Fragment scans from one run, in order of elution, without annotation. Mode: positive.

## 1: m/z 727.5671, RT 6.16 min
245.138 : 999; 570.030 : 651; 307.226 : 584; 493.112 : 584; 387.225 : 550; 713.322 : 516; 525.393 : 505; 301.079 : 483
371.723 : 483; 294.087 : 471; 576.075 : 471; 185.124 : 460; 293.190 : 460; 397.075 : 460; 624.278 : 460; 665.306 : 460
215.028 : 449; 644.225 : 449

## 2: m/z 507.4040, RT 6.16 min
505.312 : 999; 321.837 : 591; 382.208 : 521; 109.099 : 460; 372.164 : 452; 393.690 : 443; 218.912 : 434; 443.184 : 434
236.158 : 408; 330.082 : 400; 335.124 : 400; 463.228 : 391; 312.269 : 382; 127.034 : 365; 195.977 : 365; 199.104 : 356
200.882 : 356; 398.160 : 356

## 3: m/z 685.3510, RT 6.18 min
683.432 : 999; 598.242 : 221; 565.210 : 195; 599.246 : 140; 566.214 : 100; 549.218 : 98; 685.341 : 86; 625.250 : 66
626.234 : 65; 533.198 : 62; 683.233 : 58; 584.232 : 57; 631.164 : 57; 581.237 : 53; 481.322 : 51; 314.275 : 50
386.083 : 50; 597.227 : 49

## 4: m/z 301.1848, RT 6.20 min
299.201 : 999; 171.113 : 759; 239.171 : 729; 155.084 : 570; 166.101 : 570; 146.107 : 549; 165.091 : 539; 141.074 : 529
159.115 : 510; 257.163 : 500; 129.073 : 489; 175.141 : 489; 130.069 : 479; 167.087 : 469; 189.093 : 469; 297.231 : 469
245.082 : 450; 205.119 : 440

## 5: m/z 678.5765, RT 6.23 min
133.085 : 999; 557.297 : 645; 337.097 : 548; 350.856 : 548; 404.924 : 537; 468.188 : 537; 135.006 : 505; 247.202 : 505
307.205 : 505; 527.343 : 483; 330.133 : 473; 408.218 : 473; 555.274 : 473; 674.402 : 473; 328.916 : 462; 501.219 : 462
675.373 : 462; 676.367 : 462

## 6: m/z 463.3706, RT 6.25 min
156.072 : 999; 395.050 : 749; 161.021 : 552; 280.181 : 541; 411.115 : 531; 255.984 : 500; 217.120 : 489; 263.124 : 489
134.095 : 479; 419.181 : 479; 220.946 : 468; 395.342 : 468; 278.023 : 458; 275.048 : 447; 337.157 : 447; 271.102 : 437
297.057 : 437; 353.246 : 427

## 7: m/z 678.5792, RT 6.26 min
159.120 : 999; 647.781 : 931; 247.209 : 897; 419.184 : 897; 222.089 : 880; 425.108 : 846; 342.870 : 830; 447.891 : 830
615.237 : 830; 638.203 : 830; 676.404 : 830; 613.235 : 813; 177.111 : 779; 546.219 : 779; 335.117 : 762; 415.224 : 762
602.104 : 745; 419.224 : 711

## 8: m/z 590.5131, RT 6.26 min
573.393 : 999; 321.170 : 589; 509.276 : 482; 549.171 : 455; 509.244 : 446; 315.096 : 419; 199.104 : 410; 177.111 : 393
311.219 : 393; 429.085 : 393; 188.921 : 384; 455.827 : 384; 209.114 : 375; 263.117 : 375; 291.230 : 375; 297.180 : 357
304.901 : 357; 326.876 : 357

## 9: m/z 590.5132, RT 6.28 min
573.398 : 999; 247.208 : 976; 335.262 : 863; 134.083 : 511; 255.157 : 500; 112.046 : 488; 155.963 : 488; 548.206 : 488
125.057 : 465; 509.266 : 465; 355.115 : 454; 574.394 : 454; 287.149 : 443; 292.237 : 443; 326.984 : 443; 331.183 : 431
432.257 : 431; 468.697 : 431

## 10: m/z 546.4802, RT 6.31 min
529.375 : 999; 247.208 : 464; 530.388 : 464; 403.224 : 422; 155.069 : 380; 287.150 : 327; 356.170 : 327; 111.037 : 309
244.136 : 297; 291.235 : 291; 464.801 : 285; 365.144 : 274; 135.076 : 268; 311.163 : 268; 384.071 : 268; 519.775 : 262
486.185 : 256; 512.320 : 250

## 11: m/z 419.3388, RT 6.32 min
153.039 : 999; 237.067 : 899; 244.871 : 866; 279.156 : 866; 416.202 : 850; 417.193 : 816; 373.137 : 766; 153.021 : 733
337.240 : 716; 291.227 : 666; 302.082 : 649; 173.009 : 633; 259.110 : 633; 149.030 : 616; 211.064 : 616; 210.015 : 600
282.900 : 600; 293.129 : 533

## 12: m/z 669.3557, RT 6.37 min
582.247 : 999; 553.243 : 666; 567.222 : 611; 583.247 : 430; 554.253 : 393; 568.227 : 305; 539.232 : 238; 667.240 : 193
565.243 : 183; 584.258 : 132; 533.216 : 109; 523.231 : 108; 534.214 : 108; 580.226 : 101; 595.218 : 98; 535.194 : 97
540.229 : 90; 555.249 : 82

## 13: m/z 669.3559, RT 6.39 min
582.247 : 999; 567.224 : 721; 553.244 : 687; 554.250 : 398; 583.251 : 378; 568.227 : 247; 539.228 : 161; 555.254 : 135
565.242 : 121; 667.238 : 113; 511.231 : 94; 584.253 : 85; 533.216 : 84; 537.247 : 75; 609.235 : 74; 534.225 : 72
505.224 : 68; 518.195 : 64

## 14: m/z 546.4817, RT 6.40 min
529.372 : 999; 530.374 : 405; 403.238 : 235; 291.232 : 206; 247.204 : 196; 147.081 : 133; 178.113 : 113; 404.231 : 92
531.380 : 89; 292.239 : 87; 163.113 : 83; 133.088 : 81; 335.257 : 75; 422.179 : 74; 425.207 : 74; 457.310 : 74
273.213 : 71; 478.467 : 69

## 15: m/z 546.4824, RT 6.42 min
529.374 : 999; 530.374 : 357; 403.232 : 272; 177.110 : 145; 247.205 : 133; 425.211 : 125; 121.065 : 122; 199.096 : 108
338.097 : 108; 335.254 : 101; 354.097 : 99; 291.233 : 97; 329.081 : 97; 474.101 : 97; 331.164 : 95; 407.817 : 95
524.202 : 94; 183.104 : 92

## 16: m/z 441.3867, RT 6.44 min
315.181 : 999; 316.185 : 347; 165.090 : 285; 121.063 : 269; 291.234 : 252; 209.117 : 194; 292.240 : 143; 177.111 : 134
382.217 : 128; 227.119 : 124; 247.201 : 116; 133.088 : 105; 105.063 : 97; 177.169 : 95; 221.135 : 93; 438.789 : 89
107.087 : 87; 360.751 : 87

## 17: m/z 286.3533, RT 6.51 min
284.298 : 999; 284.166 : 917; 268.294 : 795; 284.325 : 591; 207.213 : 581; 225.223 : 571; 227.177 : 520; 239.103 : 520
258.883 : 469; 165.086 : 459; 269.110 : 438; 174.935 : 428; 123.115 : 418; 176.989 : 418; 178.159 : 418; 220.819 : 387
284.257 : 387; 103.051 : 377

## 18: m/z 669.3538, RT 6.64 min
667.403 : 999; 582.243 : 165; 567.226 : 144; 226.953 : 140; 583.248 : 131; 511.239 : 115; 539.216 : 109; 494.239 : 106
553.253 : 103; 555.267 : 103; 553.216 : 101; 565.234 : 101; 341.070 : 99; 525.133 : 91; 554.240 : 88; 489.189 : 83
349.274 : 82; 523.206 : 82

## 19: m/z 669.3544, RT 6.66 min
667.401 : 999; 567.236 : 122; 582.249 : 113; 555.297 : 90; 565.240 : 88; 553.244 : 83; 388.169 : 80; 539.222 : 77
555.255 : 76; 511.240 : 75; 533.231 : 71; 331.900 : 70; 355.186 : 68; 554.244 : 64; 385.168 : 63; 460.883 : 63
169.086 : 62; 465.166 : 62

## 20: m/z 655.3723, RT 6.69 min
653.421 : 999; 568.267 : 432; 569.269 : 275; 519.233 : 186; 479.252 : 162; 550.260 : 148; 553.235 : 127; 570.263 : 126
385.174 : 122; 501.229 : 120; 563.215 : 108; 623.244 : 105; 554.260 : 96; 226.956 : 95; 570.054 : 95; 300.728 : 91
555.856 : 91; 615.301 : 91

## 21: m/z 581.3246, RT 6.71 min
501.231 : 999; 519.236 : 798; 503.202 : 641; 545.216 : 522; 563.240 : 465; 537.256 : 396; 520.241 : 371; 264.987 : 364
517.732 : 352; 223.144 : 320; 551.240 : 320; 475.254 : 314; 505.211 : 314; 213.127 : 295; 506.607 : 295; 527.207 : 295
384.170 : 289; 178.965 : 283

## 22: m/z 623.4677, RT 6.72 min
313.271 : 999; 385.173 : 868; 197.778 : 725; 373.122 : 670; 309.124 : 571; 337.102 : 549; 111.079 : 516; 242.925 : 494
433.359 : 483; 598.219 : 483; 272.125 : 472; 501.193 : 472; 153.897 : 461; 184.056 : 461; 555.120 : 450; 607.159 : 450
620.453 : 439; 158.959 : 428

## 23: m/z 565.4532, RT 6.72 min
425.211 : 999; 401.289 : 955; 472.207 : 808; 500.102 : 779; 387.167 : 734; 231.079 : 705; 264.116 : 690; 485.905 : 690
551.268 : 690; 477.010 : 661; 520.783 : 661; 227.040 : 647; 432.059 : 647; 160.118 : 631; 549.247 : 631; 281.135 : 602
126.027 : 573; 169.097 : 573

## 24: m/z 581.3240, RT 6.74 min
501.223 : 999; 519.231 : 493; 503.215 : 485; 579.343 : 420; 505.211 : 373; 538.252 : 322; 477.228 : 296; 489.232 : 296
475.235 : 292; 509.254 : 292; 303.149 : 283; 503.299 : 253; 322.098 : 236; 563.234 : 219; 324.966 : 214; 409.205 : 214
481.787 : 214; 502.239 : 214

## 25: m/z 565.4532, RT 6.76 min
563.375 : 999; 371.171 : 746; 259.118 : 706; 120.087 : 639; 269.133 : 639; 171.067 : 626; 403.260 : 626; 492.287 : 613
317.202 : 599; 173.072 : 586; 425.211 : 573; 228.136 : 546; 243.111 : 546; 391.297 : 546; 251.126 : 533; 370.183 : 533
430.901 : 533; 366.310 : 519

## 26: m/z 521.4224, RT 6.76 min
243.118 : 999; 452.172 : 905; 491.320 : 796; 463.212 : 780; 407.206 : 765; 498.172 : 765; 172.068 : 749; 353.123 : 749
155.032 : 734; 211.185 : 702; 271.109 : 702; 345.140 : 687; 518.377 : 687; 455.220 : 671; 166.997 : 624; 174.063 : 624
279.715 : 624; 313.277 : 593

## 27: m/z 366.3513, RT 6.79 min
327.194 : 999; 286.319 : 971; 328.205 : 728; 291.200 : 714; 310.065 : 656; 287.329 : 642; 181.037 : 614; 320.321 : 614
300.900 : 571; 298.103 : 542; 363.311 : 542; 290.131 : 528; 204.842 : 514

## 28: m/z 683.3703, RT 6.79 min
582.243 : 999; 583.249 : 765; 567.217 : 614; 553.246 : 578; 681.251 : 427; 366.283 : 422; 554.255 : 416; 337.105 : 385
226.948 : 349; 523.238 : 323; 533.210 : 317; 539.233 : 312; 282.999 : 302; 490.195 : 302; 539.190 : 291; 555.257 : 281
133.101 : 276; 506.230 : 276

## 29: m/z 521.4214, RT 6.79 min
381.191 : 999; 456.179 : 988; 200.099 : 543; 396.217 : 543; 368.190 : 532; 347.183 : 521; 265.203 : 510; 148.991 : 500
298.313 : 500; 302.102 : 489; 107.047 : 478; 124.007 : 478; 294.172 : 467; 435.224 : 467; 100.999 : 456; 214.119 : 456
498.484 : 456; 416.836 : 445

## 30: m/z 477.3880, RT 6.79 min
366.296 : 999; 474.346 : 490; 129.985 : 337; 338.169 : 337; 111.039 : 290; 147.117 : 290; 199.101 : 272; 324.201 : 272
367.299 : 272; 475.799 : 266; 194.992 : 254; 213.046 : 248; 450.856 : 248; 362.863 : 242; 435.137 : 242; 233.219 : 236
262.056 : 225; 337.161 : 225

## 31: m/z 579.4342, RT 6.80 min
492.202 : 999; 235.128 : 982; 425.128 : 930; 239.131 : 896; 367.064 : 861; 265.100 : 844; 450.252 : 775; 557.118 : 775
577.382 : 775; 513.167 : 724; 462.654 : 689; 482.213 : 689; 537.394 : 689; 463.318 : 655; 533.337 : 655; 537.255 : 655
331.302 : 638; 491.249 : 638

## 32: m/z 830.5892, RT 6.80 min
714.402 : 999; 708.354 : 983; 203.074 : 950; 647.352 : 917; 731.394 : 868; 173.043 : 852; 339.018 : 819; 674.123 : 819
635.862 : 786; 132.054 : 737; 211.037 : 737; 119.045 : 721; 227.955 : 721; 503.163 : 721; 522.146 : 721; 184.075 : 704
508.243 : 704; 635.335 : 704

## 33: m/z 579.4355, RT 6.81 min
235.129 : 999; 366.299 : 675; 236.128 : 570; 467.218 : 517; 142.937 : 500; 344.851 : 465; 157.098 : 429; 228.114 : 394
348.233 : 386; 436.234 : 386; 563.326 : 386; 153.051 : 377; 557.865 : 368; 199.095 : 359; 575.407 : 359; 576.423 : 359
409.361 : 351; 525.147 : 351

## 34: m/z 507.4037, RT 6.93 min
171.062 : 999; 243.117 : 641; 421.220 : 591; 415.184 : 508; 473.738 : 483; 144.041 : 433; 480.218 : 425; 476.210 : 416
290.148 : 400; 448.362 : 400; 259.110 : 383; 379.161 : 383; 467.263 : 366; 505.295 : 366; 200.124 : 358; 441.490 : 358
341.176 : 350; 315.188 : 341

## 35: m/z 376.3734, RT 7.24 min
374.256 : 999; 334.826 : 560; 307.848 : 551; 319.240 : 542; 294.169 : 523; 303.173 : 514; 188.104 : 495; 310.823 : 486
369.330 : 486; 342.230 : 476; 319.059 : 448; 266.064 : 439; 242.932 : 430; 181.096 : 411; 337.018 : 411; 130.022 : 383
149.135 : 364; 322.670 : 355

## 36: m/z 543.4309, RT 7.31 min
480.478 : 999; 200.947 : 983; 498.496 : 983; 510.021 : 854; 477.983 : 773; 416.844 : 757; 435.203 : 757; 135.046 : 725
239.137 : 725; 516.870 : 725; 504.208 : 709; 406.820 : 693; 482.283 : 693; 541.289 : 693; 224.113 : 677; 443.676 : 677
203.148 : 644; 226.956 : 644

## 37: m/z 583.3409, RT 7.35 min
568.234 : 999; 581.314 : 999; 540.234 : 883; 539.218 : 593; 569.234 : 529; 554.260 : 464; 408.758 : 374; 518.828 : 361
580.392 : 355; 227.106 : 342; 527.727 : 329; 483.119 : 316; 232.096 : 310; 565.244 : 310; 389.807 : 303; 313.276 : 290
135.113 : 284; 356.865 : 284

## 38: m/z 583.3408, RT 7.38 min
580.392 : 999; 568.229 : 676; 581.317 : 561; 540.229 : 406; 539.227 : 367; 581.389 : 334; 566.244 : 302; 583.339 : 269
510.225 : 262; 541.265 : 262; 569.235 : 234; 526.219 : 230; 555.263 : 216; 572.517 : 208; 542.250 : 198; 212.158 : 194
207.058 : 190; 478.223 : 190

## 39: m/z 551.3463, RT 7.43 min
551.350 : 999; 461.235 : 835; 462.227 : 763; 464.217 : 736; 523.269 : 663; 463.213 : 654; 549.341 : 617; 450.234 : 581
537.704 : 536; 424.244 : 481; 462.274 : 463; 507.286 : 463; 288.922 : 454; 313.284 : 454; 367.844 : 436; 437.949 : 436
548.345 : 436; 478.240 : 427

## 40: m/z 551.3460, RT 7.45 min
551.352 : 999; 463.215 : 368; 524.269 : 356; 462.228 : 299; 434.241 : 278; 533.276 : 258; 209.085 : 233; 549.339 : 233
422.220 : 225; 523.225 : 217; 506.276 : 205; 322.173 : 201; 211.133 : 197; 461.230 : 197; 436.266 : 192; 464.210 : 192
500.676 : 192; 448.224 : 188

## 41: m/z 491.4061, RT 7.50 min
99.920 : 999; 288.919 : 985; 449.523 : 912; 488.359 : 883; 235.138 : 825; 361.157 : 811; 489.800 : 796; 356.906 : 695
414.747 : 695; 365.173 : 680; 421.244 : 680; 398.491 : 666; 271.220 : 652; 280.155 : 652; 477.232 : 652; 349.703 : 637
209.152 : 623; 279.093 : 608

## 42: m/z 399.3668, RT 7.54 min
289.151 : 999; 99.041 : 918; 270.202 : 838; 390.652 : 838; 233.189 : 806; 330.213 : 789; 341.173 : 757; 314.987 : 741
388.715 : 725; 397.229 : 725; 127.039 : 693; 269.189 : 693; 285.903 : 677; 179.191 : 661; 223.114 : 661; 365.313 : 661
171.044 : 644; 379.321 : 628

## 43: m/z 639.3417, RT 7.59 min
552.233 : 999; 553.241 : 693; 493.225 : 466; 537.216 : 405; 507.240 : 391; 463.338 : 330; 581.241 : 297; 373.171 : 278
551.219 : 273; 133.027 : 250; 632.830 : 245; 467.263 : 236; 177.095 : 226; 495.258 : 226; 565.203 : 226; 618.746 : 221
635.404 : 221; 195.031 : 212

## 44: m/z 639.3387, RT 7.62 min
552.236 : 999; 553.235 : 378; 503.205 : 370; 493.223 : 228; 565.213 : 212; 611.247 : 185; 554.232 : 182; 580.234 : 141
479.333 : 136; 504.205 : 134; 494.231 : 131; 524.241 : 125; 508.241 : 118; 571.272 : 116; 492.242 : 109; 535.237 : 106
493.302 : 104; 436.658 : 99

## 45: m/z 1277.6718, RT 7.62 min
639.244 : 999; 640.245 : 470; 641.251 : 152; 265.966 : 64; 932.495 : 64; 372.184 : 61; 479.238 : 54; 620.897 : 54
640.100 : 53; 737.467 : 53; 393.307 : 52; 552.247 : 49; 209.071 : 47; 226.944 : 47; 464.548 : 47; 470.823 : 47
724.746 : 47; 1001.548 : 46

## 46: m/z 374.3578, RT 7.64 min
335.193 : 999; 166.083 : 946; 343.235 : 803; 357.008 : 749; 165.878 : 732; 335.922 : 732; 225.872 : 696; 342.229 : 696
311.255 : 660; 227.046 : 624; 355.892 : 624

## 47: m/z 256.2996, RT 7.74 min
204.854 : 999; 207.173 : 876; 95.087 : 841; 150.116 : 823; 254.061 : 823; 239.125 : 806; 143.109 : 754; 198.927 : 736
159.929 : 718; 195.913 : 718; 236.211 : 718; 154.055 : 684; 163.152 : 684; 217.009 : 648; 199.155 : 613; 254.255 : 613

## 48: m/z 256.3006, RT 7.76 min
146.125 : 999; 191.184 : 830; 113.132 : 800; 188.986 : 768; 109.125 : 738; 135.942 : 738; 175.144 : 722; 96.018 : 676
192.022 : 676; 254.114 : 676; 109.098 : 615; 102.086 : 600; 200.158 : 600; 214.020 : 584; 219.110 : 584; 147.125 : 569
211.976 : 553; 160.116 : 538

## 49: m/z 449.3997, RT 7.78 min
319.197 : 999; 395.208 : 979; 414.248 : 979; 272.937 : 960; 446.780 : 941; 211.148 : 901; 130.074 : 882; 182.166 : 882
271.210 : 862; 294.869 : 862; 355.251 : 862; 210.070 : 842; 221.121 : 822; 369.207 : 803; 229.035 : 784; 324.922 : 784
295.192 : 764; 307.740 : 764

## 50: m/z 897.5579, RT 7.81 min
725.318 : 999; 895.504 : 826; 863.412 : 513; 839.368 : 507; 726.305 : 502; 865.423 : 475; 838.352 : 454; 243.082 : 443
779.363 : 437; 327.020 : 432; 497.306 : 389; 875.392 : 345; 780.369 : 324; 626.361 : 308; 765.356 : 308; 158.967 : 297
302.941 : 297; 837.373 : 297

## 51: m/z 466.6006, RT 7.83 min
423.719 : 999; 149.096 : 949; 195.121 : 916; 429.145 : 899; 383.324 : 833; 463.288 : 816; 464.280 : 816; 270.303 : 799
342.126 : 799; 460.155 : 799; 463.101 : 783; 288.041 : 766; 223.061 : 733; 242.281 : 683; 453.358 : 683; 120.002 : 666
203.180 : 666; 320.169 : 666

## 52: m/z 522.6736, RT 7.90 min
396.210 : 999; 374.715 : 859; 400.284 : 843; 349.174 : 812; 520.547 : 749; 383.234 : 687; 386.196 : 671; 426.710 : 655
186.907 : 640; 270.297 : 640; 177.127 : 625; 387.171 : 593; 520.588 : 593; 323.220 : 578; 282.996 : 546

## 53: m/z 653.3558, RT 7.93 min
552.237 : 999; 553.238 : 681; 493.225 : 614; 503.207 : 533; 551.220 : 328; 568.277 : 304; 575.073 : 281; 504.206 : 266
245.110 : 262; 554.247 : 252; 216.927 : 247; 392.144 : 247; 507.241 : 243; 481.266 : 224; 489.209 : 224; 564.234 : 224
565.216 : 224; 299.201 : 219

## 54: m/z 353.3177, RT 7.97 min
142.163 : 999; 182.975 : 864; 198.184 : 779; 313.273 : 779; 206.058 : 762; 310.139 : 762; 239.085 : 745; 311.272 : 728
160.832 : 711; 116.091 : 694; 282.896 : 694; 109.100 : 677; 222.232 : 677; 180.916 : 660; 314.204 : 660; 351.282 : 660
273.888 : 593; 288.919 : 406

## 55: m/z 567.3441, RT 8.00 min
523.270 : 999; 226.948 : 869; 497.755 : 674; 362.926 : 593; 524.265 : 585; 450.238 : 552; 479.251 : 552; 549.256 : 552
550.254 : 520; 465.242 : 487; 469.232 : 439; 555.941 : 430; 466.231 : 422; 93.098 : 414; 235.120 : 414; 294.934 : 414
421.240 : 414; 474.454 : 398

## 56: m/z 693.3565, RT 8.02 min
619.217 : 999; 603.234 : 518; 288.922 : 432; 587.173 : 292; 604.231 : 279; 424.890 : 251; 620.226 : 238; 637.173 : 226
612.648 : 222; 617.238 : 206; 616.215 : 201; 691.460 : 193; 517.980 : 189; 583.244 : 185; 663.927 : 185; 399.119 : 181
582.148 : 181; 142.940 : 177

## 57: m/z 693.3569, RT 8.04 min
619.214 : 999; 603.227 : 551; 226.953 : 321; 587.201 : 303; 620.225 : 288; 574.225 : 252; 424.897 : 244; 542.195 : 226
691.362 : 222; 483.181 : 215; 575.230 : 208; 119.084 : 193; 123.078 : 190; 288.915 : 182; 294.141 : 179; 580.765 : 179
656.322 : 179; 691.468 : 175

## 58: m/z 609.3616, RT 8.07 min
550.260 : 999; 591.256 : 938; 531.235 : 930; 560.232 : 682; 559.235 : 586; 503.233 : 582; 504.260 : 573; 485.231 : 556
549.256 : 508; 563.265 : 500; 532.242 : 482; 460.233 : 434; 476.223 : 391; 462.212 : 373; 548.236 : 360; 516.255 : 335
486.238 : 330; 422.244 : 326

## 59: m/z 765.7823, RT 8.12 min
394.329 : 999; 395.332 : 262; 396.331 : 130; 175.956 : 70; 226.950 : 70; 467.983 : 67; 279.892 : 65; 337.109 : 63
350.083 : 63; 235.145 : 61; 172.795 : 59; 677.193 : 58; 221.115 : 57; 171.119 : 56; 171.987 : 56; 392.295 : 56
685.442 : 56; 469.297 : 54

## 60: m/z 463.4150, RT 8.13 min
394.326 : 999; 205.034 : 957; 208.034 : 805; 186.090 : 694; 461.315 : 694; 359.676 : 611; 219.037 : 583; 223.022 : 569
322.170 : 569; 453.855 : 569; 216.046 : 527; 430.109 : 514; 288.926 : 500; 372.158 : 500; 395.337 : 416

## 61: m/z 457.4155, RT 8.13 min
283.124 : 999; 457.410 : 978; 419.327 : 959; 336.164 : 899; 220.929 : 879; 453.486 : 859; 289.062 : 819; 337.117 : 819
323.214 : 779

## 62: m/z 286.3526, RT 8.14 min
243.233 : 999; 284.332 : 568; 284.294 : 542; 233.120 : 327; 131.134 : 294; 263.903 : 294; 247.892 : 274; 109.100 : 261
159.135 : 261; 176.889 : 261; 210.934 : 255; 183.943 : 235

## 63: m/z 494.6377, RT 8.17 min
395.330 : 999; 157.102 : 989; 453.331 : 578; 343.851 : 505; 125.133 : 473; 294.934 : 473; 479.382 : 473; 453.366 : 462
180.988 : 452; 250.924 : 442; 288.128 : 442; 242.274 : 431; 357.144 : 431; 366.787 : 431; 432.113 : 421; 288.930 : 410
216.918 : 400; 408.159 : 389

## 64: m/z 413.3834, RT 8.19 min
309.225 : 999; 98.970 : 911; 314.920 : 911; 367.119 : 841; 278.897 : 824; 405.229 : 824; 171.023 : 788; 334.673 : 788
339.056 : 771; 322.162 : 754; 347.295 : 754; 203.058 : 736; 354.670 : 719; 275.042 : 684; 322.673 : 684; 356.185 : 684
313.220 : 631; 361.860 : 631

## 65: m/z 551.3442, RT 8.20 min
142.939 : 999; 533.254 : 982; 534.256 : 706; 478.244 : 638; 508.255 : 453; 249.156 : 445; 358.182 : 437; 536.232 : 428
460.215 : 420; 431.224 : 403; 456.201 : 395; 363.137 : 386; 107.047 : 361; 210.111 : 361; 220.946 : 361; 371.152 : 361
383.172 : 361; 423.330 : 361

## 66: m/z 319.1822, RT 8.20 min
250.110 : 999; 266.121 : 679; 264.106 : 420; 280.119 : 346; 294.118 : 231; 243.102 : 193; 273.111 : 141; 251.115 : 135
287.126 : 121; 278.108 : 111; 237.116 : 98; 242.117 : 93; 236.107 : 87; 272.122 : 69; 228.081 : 66; 238.111 : 65
258.122 : 61; 274.127 : 59

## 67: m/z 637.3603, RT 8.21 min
546.226 : 999; 550.223 : 601; 547.228 : 506; 577.245 : 405; 551.222 : 381; 519.233 : 339; 505.263 : 301; 518.229 : 283
522.225 : 183; 506.255 : 155; 548.233 : 142; 362.925 : 135; 578.246 : 131; 459.217 : 124; 545.223 : 111; 503.252 : 102
446.242 : 97; 519.286 : 97

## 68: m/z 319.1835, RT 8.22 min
250.109 : 999; 266.122 : 497; 280.120 : 360; 287.128 : 211; 264.107 : 208; 294.117 : 197; 273.114 : 164; 243.099 : 119
236.101 : 90; 288.129 : 82; 251.113 : 81; 228.076 : 76; 272.121 : 69; 221.088 : 67; 278.104 : 64; 259.113 : 59
258.123 : 59; 267.125 : 52

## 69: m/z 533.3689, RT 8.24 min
453.334 : 999; 454.337 : 351; 330.911 : 99; 391.363 : 92; 498.469 : 92; 161.094 : 79; 454.998 : 79; 531.382 : 77
114.982 : 71; 396.336 : 71; 436.333 : 71; 455.347 : 71; 453.292 : 69; 194.930 : 68; 233.155 : 66; 417.242 : 66
488.210 : 64; 221.097 : 63

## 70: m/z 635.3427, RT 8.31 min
544.214 : 999; 263.128 : 717; 548.208 : 564; 575.225 : 535; 633.441 : 511; 546.224 : 505; 633.378 : 500; 226.957 : 488
517.204 : 464; 550.242 : 429; 485.253 : 405; 313.281 : 399; 474.225 : 382; 430.921 : 364; 551.246 : 358; 204.072 : 335
333.222 : 329; 549.209 : 323

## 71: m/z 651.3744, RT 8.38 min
577.241 : 999; 561.246 : 853; 578.250 : 639; 562.257 : 388; 579.237 : 322; 370.275 : 293; 131.081 : 275; 649.430 : 246
273.183 : 242; 497.209 : 237; 506.262 : 237; 158.967 : 227; 485.234 : 227; 531.359 : 223; 551.735 : 223; 551.230 : 218
580.776 : 218; 621.215 : 218

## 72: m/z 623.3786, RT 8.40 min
551.261 : 999; 550.257 : 991; 559.231 : 933; 503.245 : 640; 531.238 : 617; 605.281 : 572; 515.247 : 548; 560.236 : 422
533.248 : 414; 421.247 : 356; 532.240 : 332; 521.250 : 277; 477.229 : 266; 478.234 : 261; 549.255 : 256; 476.221 : 253
504.247 : 245; 486.205 : 240

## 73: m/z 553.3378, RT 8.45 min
142.938 : 999; 551.262 : 102; 288.921 : 81; 537.259 : 68; 417.313 : 67; 551.356 : 66; 435.334 : 63; 518.774 : 59
419.344 : 58; 379.325 : 50; 120.087 : 49; 486.222 : 48; 226.955 : 47; 487.280 : 45; 224.096 : 44; 315.175 : 44
174.006 : 42; 142.905 : 41

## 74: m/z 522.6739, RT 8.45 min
191.080 : 999; 519.382 : 999; 520.583 : 876; 456.866 : 830; 465.816 : 830; 490.215 : 815; 147.031 : 784; 201.001 : 723
135.076 : 691; 504.389 : 676; 409.411 : 630; 253.064 : 615; 270.322 : 599; 271.322 : 569; 295.188 : 553; 314.293 : 538

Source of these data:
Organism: Cyanobacteria
Acquired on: maXis
Preparation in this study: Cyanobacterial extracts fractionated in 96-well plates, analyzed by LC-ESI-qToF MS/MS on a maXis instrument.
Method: LC-ESI-qToF MS/MS, maXis
Study: Cyanobacteria
